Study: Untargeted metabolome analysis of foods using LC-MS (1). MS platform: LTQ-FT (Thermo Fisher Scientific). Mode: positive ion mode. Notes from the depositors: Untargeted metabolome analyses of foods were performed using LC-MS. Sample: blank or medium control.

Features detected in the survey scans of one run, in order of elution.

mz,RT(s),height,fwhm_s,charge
346.258,4269,5.1e3,133,-
249.206,4269,3.8e3,56,1
394.590,4269,3.7e3,16,-
424.944,4269,3.5e3,23,-
460.354,4269,2.6e3,14,-
422.256,4271,2.7e3,46,-
343.266,4273,4.8e3,14,-
357.245,4275,2.9e3,81,-
360.238,4275,2.7e3,20,-
458.278,4275,2.7e3,94,-
690.503,4277,6.1e3,16,-
424.932,4277,3.4e3,62,-
297.242,4277,3.0e3,14,-
376.287,4281,3.0e3,68,-
394.578,4283,3.7e3,14,-
413.233,4283,2.8e3,28,-
327.271,4285,3.8e3,14,-
690.480,4287,5.0e3,8,-
789.115,4287,3.9e3,6,-
440.267,4287,3.8e3,22,-
426.288,4289,5.6e3,91,-
552.419,4291,4.6e3,22,-
392.287,4291,3.8e3,20,-
1380.974,4291,3.6e3,20,-
460.345,4291,2.9e3,18,-
502.198,4291,2.9e3,18,-
789.158,4294,5.1e3,44,-
424.940,4294,3.7e3,20,-
249.206,4294,3.7e3,22,-
394.587,4294,3.6e3,34,-
311.221,4294,3.6e3,30,-
343.266,4295,5.3e3,16,-
613.803,4297,4.9e3,18,-
373.240,4299,4.4e3,18,-
355.230,4299,4.2e3,17,-
789.170,4299,3.9e3,14,-
327.271,4299,3.6e3,8,1
413.233,4299,2.9e3,12,-
359.261,4301,4.4e3,167,-
357.245,4301,2.6e3,29,-
378.285,4303,2.8e3,49,-
343.266,4307,5.0e3,27,-
552.394,4307,4.5e3,12,-
424.921,4307,3.8e3,12,-
1104.749,4307,2.6e3,13,-
424.927,4309,3.3e3,40,-
392.287,4309,2.9e3,15,-
502.183,4309,2.9e3,11,-
460.336,4309,2.8e3,13,-
394.574,4309,2.8e3,40,-
311.221,4311,4.5e3,17,-
373.240,4311,4.0e3,17,-
422.293,4313,3.3e3,37,-
341.250,4315,5.2e3,15,-
378.248,4315,3.6e3,31,-
413.233,4315,2.9e3,15,1
552.410,4319,5.1e3,17,-
394.579,4320,3.2e3,25,-
297.242,4320,3.0e3,33,-
440.267,4320,2.9e3,23,-
460.343,4320,2.5e3,21,-
311.221,4322,3.3e3,21,-
1104.777,4322,2.8e3,59,-
404.198,4322,2.7e3,15,-
789.129,4324,5.2e3,8,-
1380.950,4326,3.8e3,40,-
392.287,4326,3.4e3,21,-
424.923,4326,3.1e3,8,-
357.245,4326,2.5e3,10,-
552.399,4328,4.1e3,36,-
690.469,4328,3.1e3,12,-
795.334,4330,5.2e3,17,1
552.388,4330,5.1e3,8,-
394.569,4330,4.2e3,13,-
424.918,4330,3.7e3,13,-
297.242,4332,2.6e3,12,-
789.136,4334,4.8e3,12,-
198.185,4334,2.8e3,116,-
552.403,4336,4.2e3,36,-
424.931,4336,3.6e3,19,-
327.271,4336,3.4e3,8,-
387.174,4336,2.8e3,12,-
266.232,4338,4.5e3,15,-
343.266,4342,5.6e3,19,-
327.271,4342,4.4e3,11,-
311.221,4342,3.9e3,17,-
392.287,4342,2.8e3,8,-
373.240,4345,5.5e3,27,1
341.250,4347,5.2e3,51,-
390.267,4347,2.6e3,36,-
355.230,4349,4.0e3,50,-
311.221,4349,3.9e3,25,-
394.298,4349,2.8e3,59,-
789.120,4349,2.5e3,19,-
426.288,4353,6.2e3,41,-
1380.963,4353,3.8e3,21,-
346.258,4355,5.8e3,75,1
378.248,4355,4.1e3,30,-
440.267,4355,3.8e3,38,-
392.287,4355,3.0e3,23,-
